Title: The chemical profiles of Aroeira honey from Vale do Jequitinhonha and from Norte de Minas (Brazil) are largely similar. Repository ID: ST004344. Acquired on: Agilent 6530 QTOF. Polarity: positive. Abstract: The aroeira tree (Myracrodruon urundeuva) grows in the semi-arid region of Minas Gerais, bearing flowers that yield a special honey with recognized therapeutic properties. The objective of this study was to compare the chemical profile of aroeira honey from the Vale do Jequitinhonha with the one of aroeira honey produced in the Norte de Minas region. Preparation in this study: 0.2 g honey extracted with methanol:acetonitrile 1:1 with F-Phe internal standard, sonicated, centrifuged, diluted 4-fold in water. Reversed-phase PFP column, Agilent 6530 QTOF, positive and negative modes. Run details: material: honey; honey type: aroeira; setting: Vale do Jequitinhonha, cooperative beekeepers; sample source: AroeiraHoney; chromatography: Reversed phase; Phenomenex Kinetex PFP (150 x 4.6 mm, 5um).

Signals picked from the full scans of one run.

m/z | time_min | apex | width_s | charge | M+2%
370.584 | 2.56 | 1.8e3 | 3 | - | -
106.066 | 2.56 | 1.7e3 | 5 | - | -
929.781 | 2.56 | 1.6e3 | 7 | - | -
190.099 | 2.56 | 1.5e3 | 6 | - | -
606.690 | 2.56 | 1.4e3 | 3 | - | -
1027.803 | 2.56 | 1.3e3 | 10 | - | -
254.113 | 2.56 | 1.1e3 | 2 | - | -
228.087 | 2.57 | 3.9e3 | 4 | - | -
381.139 | 2.57 | 3.9e3 | 5 | - | -
522.203 | 2.57 | 3.4e3 | 5 | 1 | -
444.171 | 2.57 | 3.2e3 | 7 | - | -
1019.312 | 2.57 | 3.2e3 | 9 | 2 | -
166.054 | 2.57 | 3.2e3 | 5 | - | -
301.141 | 2.57 | 3.1e3 | 4 | - | -
848.255 | 2.57 | 2.5e3 | 7 | - | -
259.040 | 2.57 | 2.4e3 | 4 | - | -
338.156 | 2.57 | 2.3e3 | 4 | - | -
739.160 | 2.57 | 2.3e3 | 4 | - | -
180.065 | 2.57 | 2.1e3 | 4 | - | -
218.067 | 2.57 | 1.8e3 | 4 | - | -
166.088 | 2.57 | 1.8e3 | 3 | - | -
302.137 | 2.57 | 1.6e3 | 5 | - | -
1091.336 | 2.57 | 1.6e3 | 6 | 1 | -
1010.303 | 2.57 | 1.5e3 | 8 | 2 | -
246.060 | 2.57 | 1.4e3 | 2 | - | -
428.175 | 2.57 | 1.4e3 | 11 | - | -
289.055 | 2.57 | 1.4e3 | 5 | - | -
515.144 | 2.57 | 1.3e3 | 8 | - | -
775.214 | 2.57 | 1.3e3 | 7 | - | -
1262.391 | 2.57 | 1.2e3 | 8 | - | -
1177.360 | 2.57 | 1.2e3 | 9 | - | -
931.297 | 2.57 | 9.8e2 | 3 | - | -
169.009 | 2.57 | 9.5e2 | 3 | - | -
420.163 | 2.58 | 3.6e3 | 4 | - | -
379.121 | 2.58 | 3.5e3 | 5 | - | -
416.168 | 2.58 | 3.2e3 | 3 | - | -
767.227 | 2.58 | 2.8e3 | 7 | - | -
245.064 | 2.58 | 2.7e3 | 3 | - | -
1100.337 | 2.58 | 2.4e3 | 8 | 2 | -
141.055 | 2.58 | 2.2e3 | 9 | - | -
